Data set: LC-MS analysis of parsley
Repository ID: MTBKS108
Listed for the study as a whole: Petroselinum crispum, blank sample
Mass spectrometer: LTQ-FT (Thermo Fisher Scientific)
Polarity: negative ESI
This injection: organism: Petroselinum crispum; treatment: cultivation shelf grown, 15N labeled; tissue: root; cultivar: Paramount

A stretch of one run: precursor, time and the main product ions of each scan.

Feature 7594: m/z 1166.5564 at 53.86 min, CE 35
- 596.5289 (4)
- 620.3462 (6)
- 692.0653 (13)
- 774.4741 (10)
- 830.2588 (6)
- 842.2224 (17)
- 882.9413 (6)
- 978.1635 (7)
- 1003.4845 (6)
- 1004.3384 (100)
- 1006.0176 (55)
- 1064.0128 (12)
- 1085.6794 (11)
- 1088.6121 (12)
- 1118.7419 (10)
- 1122.4604 (26)

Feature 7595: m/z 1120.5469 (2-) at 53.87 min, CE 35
- 523.5140 (6)
- 524.5653 (8)
- 525.4826 (6)
- 939.5127 (6)
- 955.7551 (10)
- 956.7369 (32)
- 957.5616 (100)
- 958.5757 (37)
- 1101.5417 (3)

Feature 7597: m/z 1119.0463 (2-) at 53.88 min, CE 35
- 523.5202 (7)
- 524.5170 (8)
- 938.5201 (6)
- 955.5786 (36)
- 956.5807 (100)
- 957.5236 (9)
- 1100.6078 (3)

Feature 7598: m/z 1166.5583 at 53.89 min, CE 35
- 372.2876 (7)
- 418.2383 (4)
- 493.4444 (15)
- 548.5470 (37)
- 722.9698 (4)
- 765.0667 (9)
- 766.4536 (6)
- 829.3948 (9)
- 864.3276 (7)
- 955.6857 (3)
- 959.0143 (14)
- 989.5343 (6)
- 1003.2877 (20)
- 1004.6228 (100)
- 1005.9741 (84)
- 1006.5959 (5)
- 1085.7122 (12)
- 1130.5199 (21)

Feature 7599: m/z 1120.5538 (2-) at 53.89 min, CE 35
- 523.4864 (5)
- 524.4894 (7)
- 525.5105 (4)
- 939.5326 (6)
- 955.7312 (8)
- 956.7625 (28)
- 957.5624 (100)
- 958.6283 (28)
- 1101.5227 (3)

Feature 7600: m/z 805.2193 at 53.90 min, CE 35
- 315.1325 (6)
- 465.4006 (4)
- 475.2018 (4)
- 544.2996 (7)
- 547.4373 (4)
- 567.0812 (5)
- 606.3812 (5)
- 613.5150 (4)
- 627.4957 (8)
- 639.3878 (4)
- 643.4717 (5)
- 662.4832 (5)
- 665.0970 (7)
- 685.0676 (10)
- 761.2767 (100)
- 770.0633 (6)
- 775.2747 (7)
- 787.2711 (7)

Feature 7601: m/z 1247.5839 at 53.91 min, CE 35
- 563.1796 (83)
- 663.4495 (43)
- 767.5726 (12)
- 1084.3741 (95)
- 1126.5901 (51)
- 1199.0890 (19)
- 1203.1229 (100)
- 1229.4512 (8)

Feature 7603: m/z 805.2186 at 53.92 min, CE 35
- 625.2590 (3)
- 685.1113 (5)
- 758.4146 (5)
- 761.3571 (100)
- 786.2116 (3)

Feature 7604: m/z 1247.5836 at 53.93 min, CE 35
- 697.3115 (14)
- 929.2216 (8)
- 1085.6764 (39)
- 1118.5090 (8)
- 1201.7786 (33)
- 1203.2288 (61)
- 1203.8425 (23)
- 1228.3811 (8)
- 1229.8121 (100)

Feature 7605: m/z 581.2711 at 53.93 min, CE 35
- 219.2180 (12)
- 275.0574 (6)
- 307.1166 (21)
- 420.1051 (12)
- 437.0032 (14)
- 453.6578 (11)
- 462.9850 (6)
- 484.1089 (11)
- 485.7204 (6)
- 494.4203 (7)
- 503.5093 (5)
- 517.1989 (7)
- 523.1064 (9)
- 533.3077 (15)
- 537.3669 (100)
- 538.0191 (8)
- 545.4564 (10)
- 563.2401 (75)

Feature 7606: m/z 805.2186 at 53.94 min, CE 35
- 758.7053 (4)
- 761.3243 (100)
- 762.3757 (54)
- 787.4286 (6)

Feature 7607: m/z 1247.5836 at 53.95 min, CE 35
- 1024.6969 (41)
- 1204.5161 (100)
- 1212.6744 (30)

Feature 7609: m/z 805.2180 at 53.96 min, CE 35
- 760.2090 (14)
- 761.2750 (100)

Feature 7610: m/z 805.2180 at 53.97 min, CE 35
- 761.2775 (72)
- 762.3043 (100)
- 787.4014 (3)

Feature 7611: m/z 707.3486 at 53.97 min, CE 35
- 457.3958 (21)
- 495.4532 (30)
- 531.3846 (100)
- 633.4090 (14)
- 671.4616 (9)
- 689.4390 (63)

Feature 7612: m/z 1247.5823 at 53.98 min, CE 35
- 523.1414 (30)
- 647.5184 (51)
- 727.2462 (49)
- 868.6971 (100)
- 953.2306 (38)
- 993.7394 (37)
- 1099.5154 (30)
- 1203.2321 (37)

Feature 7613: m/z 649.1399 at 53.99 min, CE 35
- 237.1714 (18)
- 313.3135 (32)
- 373.2182 (27)
- 385.0794 (57)
- 473.4029 (80)
- 487.2346 (21)
- 489.5036 (22)
- 499.3183 (19)
- 533.3636 (16)
- 561.4504 (21)
- 563.5193 (41)
- 589.2410 (76)
- 602.7360 (26)
- 604.7739 (63)
- 605.4804 (100)
- 607.2979 (20)
- 630.7451 (14)
- 631.5453 (58)

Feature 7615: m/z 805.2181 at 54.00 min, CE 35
- 761.3074 (100)
- 762.3343 (35)

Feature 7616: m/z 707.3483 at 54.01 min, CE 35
- 457.3561 (21)
- 495.4952 (29)
- 531.4113 (100)
- 633.4360 (10)
- 671.5565 (8)
- 689.4283 (75)

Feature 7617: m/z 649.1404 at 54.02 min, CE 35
- 313.3074 (26)
- 403.3456 (18)
- 441.6619 (8)
- 454.4150 (15)
- 473.3981 (38)
- 486.3856 (6)
- 487.3140 (47)
- 522.3254 (15)
- 561.1757 (8)
- 587.1181 (35)
- 589.3123 (27)
- 602.9831 (16)
- 605.2725 (100)
- 606.1408 (28)
- 607.1331 (21)
- 619.5323 (20)
- 631.4377 (94)
- 640.0066 (41)

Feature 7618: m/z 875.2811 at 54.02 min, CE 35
- 275.2387 (4)
- 291.2275 (3)
- 309.1867 (7)
- 327.1737 (5)
- 339.1874 (4)
- 358.2068 (7)
- 373.2348 (16)
- 517.3167 (100)
- 567.4971 (4)
- 598.5618 (4)
- 599.3708 (15)
- 745.3084 (7)
- 829.2322 (3)
- 830.2673 (6)
- 831.3409 (4)
- 845.4155 (3)
- 856.3535 (4)
- 857.2646 (10)

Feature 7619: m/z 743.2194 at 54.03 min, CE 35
- 269.1607 (5)
- 545.2248 (100)
- 563.2911 (11)
- 699.2272 (64)

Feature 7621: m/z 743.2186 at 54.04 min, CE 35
- 269.1484 (6)
- 545.2538 (100)
- 563.2971 (12)
- 699.2730 (68)

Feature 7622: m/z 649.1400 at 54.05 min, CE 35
- 306.9495 (4)
- 403.3018 (6)
- 473.3668 (5)
- 487.4160 (8)
- 499.5092 (3)
- 531.2040 (3)
- 549.4283 (6)
- 587.1685 (5)
- 589.3536 (4)
- 604.2442 (4)
- 605.2975 (100)
- 606.1707 (5)
- 607.2875 (31)
- 631.1828 (6)
- 634.5234 (3)

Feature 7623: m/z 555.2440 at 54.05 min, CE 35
- 175.0163 (20)
- 275.1567 (9)
- 308.2196 (5)
- 309.2285 (9)
- 349.3402 (11)
- 379.2366 (22)
- 437.3442 (20)
- 445.3872 (5)
- 483.4015 (6)
- 493.2562 (9)
- 495.3399 (56)
- 509.2159 (8)
- 511.2780 (23)
- 525.2760 (14)
- 535.9011 (9)
- 537.3940 (100)
- 543.2949 (8)
- 545.1601 (6)

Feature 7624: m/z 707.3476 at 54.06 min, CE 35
- 457.4128 (26)
- 495.4045 (34)
- 531.3967 (100)
- 633.3983 (13)
- 671.3753 (13)
- 689.4408 (68)

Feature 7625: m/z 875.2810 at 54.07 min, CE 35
- 275.1348 (6)
- 307.1711 (4)
- 309.1868 (7)
- 327.1639 (7)
- 358.2308 (4)
- 373.2124 (25)
- 502.1443 (4)
- 517.2155 (100)
- 565.2045 (6)
- 599.3211 (20)
- 744.1861 (4)
- 745.3230 (14)
- 829.3251 (8)
- 830.2912 (19)
- 831.3675 (14)
- 844.5014 (4)
- 856.2922 (4)
- 857.3519 (14)

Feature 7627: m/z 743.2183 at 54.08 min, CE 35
- 269.0731 (6)
- 545.2068 (100)
- 563.3392 (13)
- 699.2841 (56)

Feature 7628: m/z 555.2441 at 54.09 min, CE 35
- 175.0005 (13)
- 308.3380 (6)
- 346.4049 (4)
- 379.3055 (19)
- 401.1747 (4)
- 405.3862 (3)
- 437.2333 (6)
- 469.4135 (6)
- 475.3088 (7)
- 493.3422 (13)
- 495.3020 (47)
- 509.6764 (6)
- 511.4851 (14)
- 519.3266 (5)
- 525.3947 (14)
- 536.1304 (4)
- 537.3112 (100)
- 545.8455 (8)

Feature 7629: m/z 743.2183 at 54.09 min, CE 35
- 269.0730 (8)
- 545.2267 (94)
- 546.2435 (100)
- 563.2247 (12)
- 564.3120 (10)
- 699.2589 (48)
- 700.2593 (92)

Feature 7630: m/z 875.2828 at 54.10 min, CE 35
- 275.1201 (6)
- 307.1472 (6)
- 309.2357 (10)
- 327.3295 (5)
- 341.2507 (7)
- 373.2122 (19)
- 502.2864 (6)
- 517.2507 (100)
- 565.2739 (6)
- 598.7612 (12)
- 599.4238 (25)
- 701.3920 (7)
- 745.4060 (18)
- 830.7551 (9)
- 831.4920 (10)
- 843.3773 (7)
- 856.5258 (7)
- 857.4276 (15)

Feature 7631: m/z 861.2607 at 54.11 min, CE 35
- 309.1979 (4)
- 315.2029 (4)
- 327.1903 (4)
- 359.2162 (39)
- 401.1719 (8)
- 443.1818 (38)
- 503.3133 (100)
- 551.2650 (4)
- 731.1816 (4)

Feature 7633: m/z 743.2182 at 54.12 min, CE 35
- 269.1187 (6)
- 545.2629 (100)
- 563.2499 (15)
- 699.2243 (66)

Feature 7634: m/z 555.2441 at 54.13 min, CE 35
- 161.0526 (7)
- 173.2222 (3)
- 174.9872 (13)
- 379.2548 (19)
- 435.2377 (3)
- 437.2900 (14)
- 458.9078 (5)
- 469.3115 (4)
- 475.3877 (10)
- 477.3956 (3)
- 493.3824 (12)
- 495.2609 (54)
- 511.2358 (12)
- 519.3845 (6)
- 525.4730 (9)
- 537.3905 (100)

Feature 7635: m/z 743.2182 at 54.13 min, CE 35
- 269.0576 (5)
- 270.0534 (3)
- 545.2319 (47)
- 546.3349 (100)
- 563.2663 (6)
- 564.2244 (14)
- 700.2010 (88)

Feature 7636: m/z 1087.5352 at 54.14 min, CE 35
- 523.5607 (31)
- 595.3146 (12)
- 731.6301 (100)
- 757.4698 (14)
- 775.5582 (4)
- 891.3098 (6)
- 937.3727 (3)
- 1057.3401 (11)
- 1069.3705 (6)

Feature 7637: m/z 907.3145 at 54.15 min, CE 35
- 275.1593 (6)
- 307.0987 (4)
- 309.1875 (21)
- 553.4194 (5)
- 597.0375 (4)
- 599.3758 (7)
- 631.3204 (33)
- 745.2968 (6)
- 777.4456 (35)
- 831.3243 (6)
- 861.6772 (6)
- 862.6157 (43)
- 863.3865 (100)
- 874.5344 (8)
- 875.3924 (12)
- 877.2856 (5)
- 888.2873 (10)
- 889.2816 (28)

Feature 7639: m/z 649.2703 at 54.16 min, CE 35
- 605.3362 (100)

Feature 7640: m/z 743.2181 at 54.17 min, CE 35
- 269.1316 (5)
- 270.0821 (3)
- 545.2682 (59)
- 546.2670 (100)
- 563.2444 (8)
- 564.3281 (13)
- 699.3832 (25)
- 700.3199 (79)

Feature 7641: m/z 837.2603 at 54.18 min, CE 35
- 311.1661 (34)
- 495.2204 (4)
- 511.3176 (13)
- 525.2652 (100)
- 669.2601 (7)
- 687.2639 (19)
- 807.2068 (9)

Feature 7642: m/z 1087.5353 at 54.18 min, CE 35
- 523.5276 (22)
- 595.3298 (9)
- 731.5227 (100)
- 757.4870 (16)
- 775.5795 (5)
- 891.2432 (7)
- 937.3889 (4)
- 1057.5040 (9)
- 1069.3738 (10)

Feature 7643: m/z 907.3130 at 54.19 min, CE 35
- 275.1254 (7)
- 307.2787 (3)
- 309.1376 (23)
- 521.5303 (4)
- 597.5406 (4)
- 599.1857 (11)
- 601.1266 (5)
- 631.2038 (38)
- 632.0939 (4)
- 776.4127 (4)
- 777.2775 (22)
- 830.9693 (4)
- 845.4476 (7)
- 862.7548 (54)
- 863.3649 (100)
- 875.2510 (13)
- 888.6756 (12)
- 889.4442 (20)

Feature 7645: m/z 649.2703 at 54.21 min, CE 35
- 605.3712 (100)

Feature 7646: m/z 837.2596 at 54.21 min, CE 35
- 311.1669 (32)
- 495.0822 (8)
- 511.3424 (15)
- 525.2274 (100)
- 639.3836 (5)
- 687.3328 (22)
- 807.3471 (14)

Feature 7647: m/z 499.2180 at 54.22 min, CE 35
- 330.4033 (4)
- 403.2929 (3)
- 455.2751 (100)
- 481.3707 (4)

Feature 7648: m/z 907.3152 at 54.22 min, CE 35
- 275.1549 (4)
- 307.1702 (4)
- 309.2617 (29)
- 597.5301 (15)
- 599.3318 (7)
- 613.2070 (4)
- 631.2851 (35)
- 672.7386 (3)
- 733.2957 (6)
- 745.3461 (17)
- 776.7752 (9)
- 777.4717 (20)
- 831.0612 (6)
- 863.3568 (100)
- 875.3134 (20)
- 877.3647 (5)
- 888.5381 (13)
- 889.5186 (24)

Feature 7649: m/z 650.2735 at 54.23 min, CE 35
- 605.3578 (10)
- 606.3613 (100)

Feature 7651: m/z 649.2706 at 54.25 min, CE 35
- 605.3852 (100)

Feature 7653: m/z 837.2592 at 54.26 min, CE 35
- 311.1932 (33)
- 463.2032 (4)
- 495.4115 (4)
- 511.3654 (19)
- 525.2958 (100)
- 655.2157 (4)
- 669.2587 (4)
- 687.2678 (18)
- 807.2658 (11)
- 818.4311 (4)
- 819.3435 (4)

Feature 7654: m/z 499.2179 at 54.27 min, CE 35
- 330.3316 (7)
- 453.1429 (5)
- 455.3541 (100)
- 480.7978 (6)
- 481.4349 (3)

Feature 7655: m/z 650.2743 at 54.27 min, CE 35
- 605.9080 (28)
- 606.5386 (100)

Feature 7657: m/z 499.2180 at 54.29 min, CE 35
- 453.2673 (8)
- 455.3618 (100)
- 481.1092 (8)

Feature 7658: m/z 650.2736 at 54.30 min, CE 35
- 605.7540 (10)
- 606.4706 (100)

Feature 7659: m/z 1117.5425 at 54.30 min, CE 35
- 523.5209 (16)
- 937.4689 (4)
- 955.5375 (100)
- 1099.5337 (4)

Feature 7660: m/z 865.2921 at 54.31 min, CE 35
- 311.1925 (45)
- 343.0354 (8)
- 357.2643 (31)
- 397.3521 (7)
- 411.2666 (26)
- 493.2342 (23)
- 503.1431 (3)
- 505.3494 (72)
- 507.2867 (17)
- 517.2780 (17)
- 535.2375 (19)
- 539.3367 (4)
- 552.5900 (8)
- 553.2227 (100)
- 696.9017 (3)
- 703.4487 (4)
- 821.4101 (3)
- 847.4291 (3)

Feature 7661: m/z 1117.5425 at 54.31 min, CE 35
- 523.4658 (17)
- 524.4796 (8)
- 569.7365 (3)
- 758.4260 (3)
- 894.5045 (3)
- 938.3682 (7)
- 955.5903 (96)
- 956.5885 (100)
- 1099.8687 (6)
- 1100.7081 (3)

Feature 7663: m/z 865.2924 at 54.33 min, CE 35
- 311.0833 (64)
- 343.2558 (5)
- 357.2508 (38)
- 411.2743 (25)
- 493.0823 (21)
- 503.4086 (3)
- 505.3668 (67)
- 507.3337 (25)
- 517.2667 (25)
- 535.2502 (35)
- 539.3423 (4)
- 553.2107 (100)
- 817.3150 (4)
- 818.5002 (5)
- 821.2845 (3)
- 846.5534 (5)
- 847.1877 (7)

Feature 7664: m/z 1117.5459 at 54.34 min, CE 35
- 523.5474 (15)
- 937.6520 (5)
- 955.6476 (100)
- 1099.5828 (4)

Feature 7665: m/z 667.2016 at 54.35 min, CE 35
- 219.1407 (9)
- 310.1600 (8)
- 311.1330 (76)
- 322.1273 (13)
- 323.2580 (30)
- 325.2430 (23)
- 337.1623 (69)
- 341.3022 (8)
- 355.1699 (34)
- 457.2158 (36)
- 517.3474 (10)
- 545.2353 (12)
- 605.3792 (8)
- 623.2419 (12)
- 637.2391 (100)
- 645.8099 (19)
- 646.5425 (16)
- 649.3077 (55)

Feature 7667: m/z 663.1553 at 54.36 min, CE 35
- 397.4052 (5)
- 417.2488 (5)
- 447.2748 (5)
- 504.0226 (5)
- 511.3119 (7)
- 524.1957 (6)
- 557.2439 (7)
- 577.1464 (22)
- 591.2012 (5)
- 602.3309 (6)
- 617.1158 (25)
- 619.1198 (100)
- 627.3047 (9)
- 630.8934 (8)
- 635.2893 (4)
- 639.3117 (7)
- 645.2424 (21)
- 648.2908 (4)
